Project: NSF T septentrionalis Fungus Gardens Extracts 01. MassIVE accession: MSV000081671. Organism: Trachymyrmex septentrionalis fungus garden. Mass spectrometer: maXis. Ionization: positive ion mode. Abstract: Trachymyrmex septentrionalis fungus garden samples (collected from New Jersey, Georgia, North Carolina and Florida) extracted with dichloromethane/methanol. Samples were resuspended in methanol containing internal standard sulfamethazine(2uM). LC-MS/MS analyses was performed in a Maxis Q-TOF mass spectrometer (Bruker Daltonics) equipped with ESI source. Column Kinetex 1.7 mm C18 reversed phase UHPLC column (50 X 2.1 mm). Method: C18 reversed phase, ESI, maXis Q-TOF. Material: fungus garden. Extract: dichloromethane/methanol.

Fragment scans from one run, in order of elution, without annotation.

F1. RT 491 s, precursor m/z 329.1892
above 15% of base peak: m/z 251.1428, 252.1449
below 15%: m/z 183.1134, 193.1359, 205.1097, 219.8678, 223.1129, 236.1119, 245.1298, 246.2215, 253.1571, 304.8792, 327.2314, 329.1899

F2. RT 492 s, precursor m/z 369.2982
above 15% of base peak: m/z 369.2954
below 15%: m/z 285.0009, 293.2068, 310.3055, 314.1304, 324.3187, 350.3227

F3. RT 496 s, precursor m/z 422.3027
above 15% of base peak: m/z 404.2920, 405.2892, 422.3027
below 15%: m/z 171.1401, 210.1041, 221.2262, 223.1180, 226.1277, 240.1071, 243.9820, 246.0361, 251.1426, 252.1483, 256.0268, 275.1822, 301.1566, 317.2823, 318.1592, 322.2178, 327.1583, 339.2150, 364.0800, 365.1093, 375.1452, 377.1153, 379.4513, 405.1866, 419.8394

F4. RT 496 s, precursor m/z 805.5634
above 15% of base peak: m/z 382.3100, 383.3123, 621.4859
below 15%: m/z 384.3180, 425.2855, 599.5009, 600.5021, 622.4877, 623.4918, 745.4772, 746.4821, 747.4805, 805.5594

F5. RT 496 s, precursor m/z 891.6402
above 15% of base peak: m/z 191.1441, 283.2617, 382.3091, 383.3134
below 15%: m/z 184.0755, 192.1447, 239.1401, 284.2773, 343.2042, 344.1993, 360.2089, 384.3138, 415.2635, 508.2924, 509.3164, 511.3261, 623.4866, 804.5342

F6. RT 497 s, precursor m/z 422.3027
above 15% of base peak: m/z 223.1148, 251.1449, 327.1718, 404.2924, 422.3031
below 15%: m/z 172.1418, 205.0144, 225.1238, 233.1313, 249.1231, 263.0818, 272.1403, 282.2746, 283.2593, 285.0719, 301.1498, 329.1896, 337.2097, 341.2002, 348.2682, 356.2187, 397.2275, 405.2968, 419.3510, 420.4302

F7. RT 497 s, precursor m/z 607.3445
above 15% of base peak: m/z 607.3442
below 15%: m/z 277.1549, 307.2703, 308.2683, 309.1569, 311.3034, 312.1855, 317.0914, 337.2076, 350.2026, 368.3520, 379.1849, 397.1866, 414.2245, 415.2176, 435.1983, 437.2011, 493.3632, 532.2355, 547.3347, 548.3467, 551.3250, 573.4695, 590.2921, 604.3895, 604.5361, 604.8743, 605.5108

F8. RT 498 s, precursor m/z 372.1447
above 15% of base peak: m/z 191.1418, 260.0193, 316.0834, 317.0882, 372.1444
below 15%: m/z 166.9869, 205.1909, 208.1723, 256.1432, 262.0197, 263.0243, 283.2614, 318.0849, 319.0771, 324.3177, 337.2313, 342.3404, 346.3654

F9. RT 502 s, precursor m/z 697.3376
above 15% of base peak: m/z 525.1784, 581.2416, 582.2463, 637.3051, 638.3058, 659.2831, 660.2923
below 15%: m/z 283.2617, 312.3020, 393.0853, 469.1125, 526.1801, 575.4971, 583.2430, 639.3121

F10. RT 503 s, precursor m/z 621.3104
above 15% of base peak: m/z 565.2499, 621.3086
below 15%: m/z 200.1534, 214.1537, 225.0701, 254.1388, 255.2115, 268.0989, 289.2186, 300.2932, 333.1564, 335.2437, 369.2658, 370.1993, 375.1236, 397.1777, 428.2150, 433.1496, 434.1474, 435.1585, 509.1769, 549.3456, 566.2405, 567.2365, 573.4970, 574.4264, 618.6090, 619.5975

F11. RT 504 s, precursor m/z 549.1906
above 15% of base peak: m/z 167.9889, 168.1019, 169.9913, 185.0473, 228.0708, 266.0528, 377.0445, 395.0517, 396.0585, 546.4888
below 15%: m/z 182.9786, 206.0120, 247.0792, 247.0957, 261.2243, 295.2552, 299.2481, 310.0717, 354.1115, 378.1665, 394.2794, 407.2697, 412.0692, 442.1518, 502.3269, 520.2053, 531.4847, 547.3356

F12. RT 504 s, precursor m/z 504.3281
above 15% of base peak: m/z 236.1257, 254.1364, 305.1700, 332.1851, 393.2060, 444.3093, 504.3236
below 15%: m/z 180.1454, 181.0818, 190.1158, 191.1250, 208.1285, 216.1000, 237.1344, 247.0946, 249.1209, 255.0755, 255.1417, 258.1507, 333.1889, 345.2322, 388.2459, 392.2049, 431.2050, 442.2928, 445.3004, 447.3221, 448.2603

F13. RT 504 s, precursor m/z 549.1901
above 15% of base peak: m/z 167.9872, 184.0431, 228.0689, 377.0411, 395.0551, 396.0628, 397.0511
below 15%: m/z 180.9993, 184.0700, 184.1146, 194.0227, 206.0074, 224.0265, 225.0154, 229.0721, 230.0650, 243.0185, 244.1324, 253.0802, 317.1435, 378.0565, 379.0410, 379.1798, 440.2255, 488.5106, 513.4680, 517.4684, 534.3257

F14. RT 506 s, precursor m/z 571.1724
above 15% of base peak: m/z 234.1487, 368.3589, 377.0377, 399.0285, 400.0277, 404.1917, 571.1723
below 15%: m/z 181.9721, 184.0733, 208.1308, 216.1385, 235.9710, 241.1510, 252.1582, 264.1023, 280.1537, 356.3420, 370.3656, 405.1848, 406.1984, 423.4726, 432.2267, 436.2884, 504.3328, 524.1655, 527.9728, 555.5273, 569.3081

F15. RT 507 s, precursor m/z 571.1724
above 15% of base peak: m/z 399.0262, 404.1885, 569.5287, 571.1731
below 15%: m/z 191.1425, 216.1870, 264.0966, 281.1402, 297.2014, 301.2078, 311.2871, 313.2065, 317.2539, 331.2117, 332.2177, 368.3530, 377.0427, 378.0474, 378.1581, 401.0327, 402.0280, 405.1900, 406.1863, 447.4653, 503.3372, 551.5231, 554.5023, 569.4609

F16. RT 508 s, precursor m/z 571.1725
above 15% of base peak: m/z 331.2120, 377.0441, 404.1886, 569.5319, 571.1708
below 15%: m/z 173.1211, 179.0155, 179.1236, 217.1365, 221.2217, 231.0990, 281.1360, 296.1202, 296.2789, 313.2130, 331.3043, 332.2184, 333.2373, 369.3468, 394.1155, 399.0292, 400.0247, 401.0166, 405.1875, 406.1861, 555.4683, 568.4225, 569.4591

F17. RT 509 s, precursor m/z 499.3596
above 15% of base peak: m/z 499.3583
below 15%: m/z 190.1233, 194.0729, 217.1066, 220.1236, 228.9937, 231.1804, 232.0771, 236.1265, 245.1180, 247.2078, 249.1965, 251.1726, 255.0771, 266.0839, 285.2628, 293.1800, 313.2159, 331.1875, 334.0232, 335.2170, 336.2146, 344.2089, 355.2322, 365.3061, 384.2389, 469.8464, 497.4310

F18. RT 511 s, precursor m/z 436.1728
above 15% of base peak: m/z 223.1132, 254.0612, 301.1582, 332.1086, 358.1252, 436.1718
below 15%: m/z 179.0843, 189.1010, 197.0958, 204.0684, 207.1370, 228.0497, 256.0659, 284.2575, 285.2662, 296.1693, 297.1228, 302.1569, 330.1299, 333.1175, 335.1734, 338.3835, 347.3090, 359.1229, 360.1198, 365.2442, 434.3755, 434.4519

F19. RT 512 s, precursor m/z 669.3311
above 15% of base peak: m/z 181.0295, 301.1638, 369.1812, 370.1854, 557.2114, 613.2693, 614.2744, 669.3333
below 15%: m/z 198.1892, 235.2214, 245.0900, 246.1027, 262.2578, 290.1644, 313.1160, 314.1254, 361.2097, 369.3090, 389.2568, 407.0970, 421.2579, 434.2177, 558.2031, 575.5056, 615.3063, 639.5110, 649.4061, 666.5011

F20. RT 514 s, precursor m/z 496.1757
above 15% of base peak: m/z 167.9917, 178.0732, 178.1786, 284.0552, 299.2140
below 15%: m/z 179.1158, 179.9936, 181.1117, 181.1308, 182.1059, 183.0833, 193.1044, 197.1241, 205.0973, 207.1121, 208.1125, 234.1120, 271.0463, 283.2618, 284.2222, 287.1559, 293.2887, 299.1857, 406.8210, 413.2200, 478.1794, 494.2677, 494.4174

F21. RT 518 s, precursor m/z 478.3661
above 15% of base peak: m/z 309.2789, 367.2610
below 15%: m/z 168.9983, 186.1344, 245.1284, 261.2516, 273.0464, 277.2126, 299.0540, 310.2818, 311.2801, 313.1437, 315.2481, 319.1922, 358.1548, 368.2603, 369.6766, 379.2155, 398.3291, 403.3233, 408.3547, 434.5066, 445.4206, 446.4539, 461.2057, 475.3054, 476.2820, 476.4645

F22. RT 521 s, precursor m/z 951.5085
above 15% of base peak: m/z 951.5081
below 15%: m/z 184.0777, 218.1160, 240.2422, 286.1383, 365.3062, 379.2160, 381.2983, 476.2931, 481.1420, 494.1518, 502.3221, 538.3920, 547.2120, 603.5551, 621.5013, 634.3878, 745.4865, 769.0497, 777.4426, 777.8995, 804.5427, 853.6072, 929.7111, 935.5313, 948.7042, 949.5342, 949.7579

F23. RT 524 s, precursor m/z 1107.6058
above 15% of base peak: m/z 682.6353, 683.6376, 1107.6105
below 15%: m/z 255.2139, 270.2169, 284.0052, 323.1406, 359.1666, 377.1935, 417.1649, 458.2831, 502.3293, 575.2847, 621.5314, 659.3267, 664.6075, 684.6584, 685.6486, 760.4783, 782.5637, 804.5606, 805.5385, 812.5091, 858.4820, 994.5108, 1088.6287, 1103.6451, 1105.8439

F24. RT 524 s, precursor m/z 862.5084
above 15% of base peak: m/z 621.4891, 622.4827, 745.4792, 746.4902, 804.5457, 805.5563, 806.5625
below 15%: m/z 184.0883, 319.1593, 411.2391, 418.1170, 465.3102, 484.2269, 502.3432, 518.3835, 545.5574, 577.2753, 579.2682, 603.5245, 670.4916, 743.0280, 786.9453, 803.5115, 812.5261, 826.4711, 858.5264, 859.5360, 859.6332

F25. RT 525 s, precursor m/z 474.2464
above 15% of base peak: m/z 191.1439, 418.1825, 419.1866, 474.2478
below 15%: m/z 173.1312, 184.0808, 192.1458, 226.1327, 253.0797, 301.1133, 309.2193, 321.2112, 360.1728, 363.1849, 364.1673, 381.2310, 382.0760, 386.3058, 419.3827, 429.2837, 472.3148, 472.4878

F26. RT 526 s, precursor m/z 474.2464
above 15% of base peak: m/z 191.1427, 418.1847, 419.1853, 474.2458
below 15%: m/z 173.1356, 174.1409, 192.1473, 202.1612, 210.1049, 237.1355, 268.0883, 269.0882, 281.1952, 289.2414, 295.2137, 296.1440, 297.1422, 309.2095, 325.1528, 336.1577, 341.2828, 343.8496, 352.2299, 367.2589, 374.3123, 390.1914, 403.2017, 416.3233

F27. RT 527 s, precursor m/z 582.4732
above 15% of base peak: m/z 311.2941, 312.2989, 368.3508, 369.3605
below 15%: m/z 186.1041, 225.1433, 229.1404, 233.1466, 249.0819, 252.0554, 280.1196, 299.2634, 307.2874, 317.0899, 330.1446, 363.3135, 370.3569, 395.1271, 423.4562, 443.2488, 460.4670, 480.4575, 524.1635, 541.4180, 558.4118, 580.4627, 580.5728, 582.4744

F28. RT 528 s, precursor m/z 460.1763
above 15% of base peak: m/z 209.1360, 237.1277, 238.1311, 293.1889, 356.1141
below 15%: m/z 167.0801, 181.0963, 190.1299, 193.1049, 195.0791, 208.0804, 215.1383, 222.1009, 232.7939, 275.2385, 279.1815, 280.1908, 294.1911, 300.0449, 300.0711, 357.1141, 358.1051, 359.1127, 399.1750, 401.2285, 404.1120, 457.3326, 460.1807

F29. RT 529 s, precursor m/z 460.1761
above 15% of base peak: m/z 222.1019, 237.1260, 238.1323, 293.1969, 356.1140
below 15%: m/z 181.0986, 182.1037, 189.1520, 192.0910, 193.1553, 209.1305, 215.1368, 239.1310, 267.1798, 268.9992, 279.1745, 294.1874, 300.0598, 301.0618, 304.0464, 357.1194, 376.0558, 391.1977, 404.1138, 405.1049, 415.3700, 458.4684, 460.1786

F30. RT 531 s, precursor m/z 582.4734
above 15% of base peak: m/z 368.3507, 369.3564
below 15%: m/z 189.1291, 225.0396, 230.1630, 231.1164, 238.1146, 258.9230, 265.1040, 273.1752, 298.1950, 305.2622, 307.1816, 311.2963, 328.0425, 344.9784, 385.2450, 394.3716, 424.4511, 433.0912, 441.2831, 450.4287, 471.3128, 502.3304, 505.3434, 559.8707, 580.5529, 582.4669

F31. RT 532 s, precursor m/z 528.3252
above 15% of base peak: m/z 181.1014, 193.0499, 209.1335, 211.0598, 225.1306, 251.1446, 330.1942, 362.0684, 363.0706
below 15%: m/z 181.0633, 208.1382, 228.0328, 237.1288, 252.1468, 293.0877, 295.1277, 295.1802, 301.1547, 329.1857, 334.0647, 355.1996, 361.1414, 361.3301, 419.2679, 433.2628, 496.4363, 525.3741, 526.5424

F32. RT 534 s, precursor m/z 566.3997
above 15% of base peak: m/z 191.1418, 239.1414, 263.1553, 281.2959, 282.2819, 368.3536, 391.2426, 399.2635, 424.2796, 563.4941
below 15%: m/z 173.1333, 188.1063, 192.1511, 213.1670, 218.1243, 267.1387, 287.0789, 300.2986, 310.3122, 319.1388, 351.2868, 361.1333, 399.3102, 410.3662, 471.1582, 546.4481, 549.3381, 563.4361

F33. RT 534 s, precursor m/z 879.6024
above 15% of base peak: m/z 879.6025
below 15%: m/z 277.9535, 283.0159, 284.0215, 286.9829, 311.2928, 312.2999, 314.2938, 358.2205, 366.0510, 414.1298, 419.9929, 420.2392, 500.3036, 502.3263, 504.3422, 558.2587, 575.4993, 576.5026, 582.3492, 597.4829, 600.4910, 603.5256, 739.4537, 760.4901, 789.5672, 804.5531, 876.7048

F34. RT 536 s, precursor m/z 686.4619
above 15% of base peak: m/z 219.1746, 279.1246, 280.1247, 335.1871, 415.1706, 445.1898, 446.1839
below 15%: m/z 191.1460, 205.1239, 211.1132, 220.1740, 238.2280, 242.2546, 250.2577, 297.1316, 336.1837, 337.1163, 342.1578, 352.2543, 357.2492, 372.2173, 391.1457, 391.2386, 397.3452, 427.1781, 447.1978, 547.3314, 575.5331

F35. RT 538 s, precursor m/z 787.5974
above 15% of base peak: m/z 184.0737, 185.0763, 311.2962
below 15%: m/z 186.0784, 312.2979

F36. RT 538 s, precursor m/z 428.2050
above 15% of base peak: m/z 193.1153, 221.1339, 222.1313, 260.2390, 324.1431, 324.3204, 325.1459, 363.3595, 372.1564, 396.2368, 428.2088
below 15%: m/z 182.1014, 189.0844, 206.0954, 215.1441, 258.0251, 267.0719, 271.9817, 279.2494, 283.2045, 293.0208, 293.1835, 296.0538, 298.3154, 309.1546, 385.1892, 411.3625, 426.4083

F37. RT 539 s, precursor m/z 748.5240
above 15% of base peak: m/z 604.5344, 748.5284
below 15%: m/z 184.0764, 195.0051, 220.1730, 257.2528, 264.2368, 311.1125, 313.2957, 330.2901, 334.2063, 350.3018, 386.3453, 502.3230, 503.3260, 549.3178, 552.5068, 575.5004, 603.5238, 603.5585, 605.5221, 633.4296, 689.4435, 691.5833, 745.5571, 746.5090, 746.5862, 746.6491

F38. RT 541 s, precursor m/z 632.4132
above 15% of base peak: m/z 211.0975, 293.1713, 308.1476, 572.3940, 573.3992, 630.4079, 632.4084
below 15%: m/z 169.0452, 194.0990, 205.0868, 212.1004, 229.1229, 235.1392, 236.0655, 237.1116, 244.1289, 266.1410, 267.1506, 289.1268, 291.1528, 299.3087, 363.2555, 460.2648, 461.2632, 486.4293, 518.2794, 520.2875, 551.5698

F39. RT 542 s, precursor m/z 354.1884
above 15% of base peak: m/z 228.0486, 354.1878
below 15%: m/z 199.9640, 219.1756, 229.0514, 230.0547, 257.0994, 268.0774, 268.1631, 269.0709, 270.0977, 270.2810, 283.1064, 284.0975, 334.2135

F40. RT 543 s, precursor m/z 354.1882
above 15% of base peak: m/z 228.0479, 354.1892
below 15%: m/z 195.0665, 200.0551, 229.0525, 231.0509, 237.1548, 255.0763, 268.0823, 270.0837, 270.8768, 274.2307, 283.1067, 293.9037, 297.1284, 304.0770, 310.1268, 329.1091, 352.2623

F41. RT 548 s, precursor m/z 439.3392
above 15% of base peak: m/z 439.3394
below 15%: m/z 191.1907, 229.9983, 243.9272, 271.2000, 287.1957, 312.3241, 334.1939, 338.3412, 342.2211, 372.1678, 423.2279, 436.3777, 437.3411

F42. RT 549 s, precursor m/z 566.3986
above 15% of base peak: m/z 217.1582, 247.2055, 295.2068, 296.2050, 343.2055, 415.2597
below 15%: m/z 179.0731, 198.0895, 219.1637, 228.2284, 248.2053, 265.1579, 281.1078, 291.3008, 297.2017, 300.3023, 311.2985, 316.2845, 368.3765, 386.2972, 393.2318, 409.8170, 503.3380, 505.3429, 506.3535, 563.3622, 563.5094, 563.5520

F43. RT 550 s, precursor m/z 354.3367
above 15% of base peak: m/z 212.2027, 282.2783, 352.3568, 354.3388
below 15%: m/z 184.1695, 198.1858, 199.9622, 201.9608, 228.0549, 228.1140, 230.0548, 233.2077, 240.2342, 247.2456, 248.1111, 254.2556, 267.2714, 268.2741, 269.2645, 270.9691, 271.1954, 276.2828, 283.1739, 296.2888, 310.3143, 339.2238, 352.0796

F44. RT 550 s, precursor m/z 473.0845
above 15% of base peak: m/z 167.9924, 288.0918, 306.0975
below 15%: m/z 168.0241, 169.0007, 169.9890, 170.0107, 212.0481, 219.1374, 222.0011, 226.9585, 230.1111, 244.1144, 251.0491, 269.0846, 269.1155, 272.1865, 279.1124, 285.8506, 307.1029, 308.0971, 309.1020, 322.0714, 342.1003, 353.2842, 391.3089, 418.1310, 420.1407

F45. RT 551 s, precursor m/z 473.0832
above 15% of base peak: m/z 167.9923, 179.9943, 195.0660, 225.1996, 243.2134, 280.1632, 302.2431, 306.0988, 307.0934, 308.0951
below 15%: m/z 169.9901, 221.9990, 233.1160, 240.0792, 241.1428, 243.1923, 246.1867, 247.1962, 248.1973, 257.2649, 278.1038, 281.1593, 288.0823, 289.0982, 313.9132, 341.3081, 387.1570, 388.2459

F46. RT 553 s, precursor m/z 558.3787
above 15% of base peak: m/z 197.0796, 236.1280, 254.1408, 334.1199, 388.2464, 446.2561, 447.2572, 448.2693, 500.3704, 558.3779
below 15%: m/z 174.1364, 181.1217, 191.1299, 192.0105, 198.0799, 208.1344, 216.0994, 237.1404, 249.1539, 276.1174, 282.1764, 290.1295, 298.1214, 300.0638, 303.1555, 305.1726, 501.3681, 556.5477

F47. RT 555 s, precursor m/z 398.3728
above 15% of base peak: m/z 167.9897, 181.1573, 183.1943, 207.2141, 209.1931, 212.2027, 212.2369, 236.2475, 303.3116, 314.0969, 321.3118, 338.3415, 395.4340, 396.4326
below 15%: m/z 202.1609, 219.2154, 221.2184, 224.9694, 227.2150, 232.2014, 233.1465, 233.2172, 235.2440, 265.2733, 300.2405, 317.1060, 339.3398, 376.2161

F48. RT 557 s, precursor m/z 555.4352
above 15% of base peak: m/z 190.1228, 236.1285, 237.1339, 254.1378
below 15%: m/z 181.1196, 208.1322, 209.1195, 210.1183, 218.1192, 234.1125, 252.1215, 255.1398, 391.2799, 443.2798

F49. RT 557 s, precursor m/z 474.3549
above 15% of base peak: m/z 362.2314, 474.3544
below 15%: m/z 187.0865, 205.1597, 211.1162, 211.1355, 215.0766, 232.0978, 239.1275, 242.2063, 248.1594, 250.1075, 251.1062, 252.1217, 254.1366, 259.1463, 267.1952, 275.2427, 283.2572, 306.0971, 338.2673, 361.2251, 363.2309, 380.3431, 392.2383, 445.0587, 472.3039, 472.4955

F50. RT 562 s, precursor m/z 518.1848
above 15% of base peak: m/z 177.1299, 193.0725, 207.0481, 208.0222, 219.2141, 251.0459, 281.1208, 352.2697, 377.1926, 462.1453, 498.5048, 501.1808, 503.3404, 518.1807
below 15%: m/z 167.9957, 217.0765, 221.0720, 227.0238, 249.1167, 282.1223, 327.0387, 377.2378, 406.0511, 406.1031, 432.8232, 466.2632, 501.4846, 502.4632

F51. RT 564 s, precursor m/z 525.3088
above 15% of base peak: m/z 356.1073, 451.4326, 507.4090, 522.4845, 525.3140
below 15%: m/z 190.0666, 263.0487, 270.1858, 292.1507, 301.1470, 302.0435, 314.0581, 333.2294, 349.2084, 355.1005, 357.1204, 359.1904, 391.2127, 416.1539, 423.4912, 447.1994, 484.2100, 506.8527, 508.4810, 522.5963, 523.2525, 523.3263, 523.4671
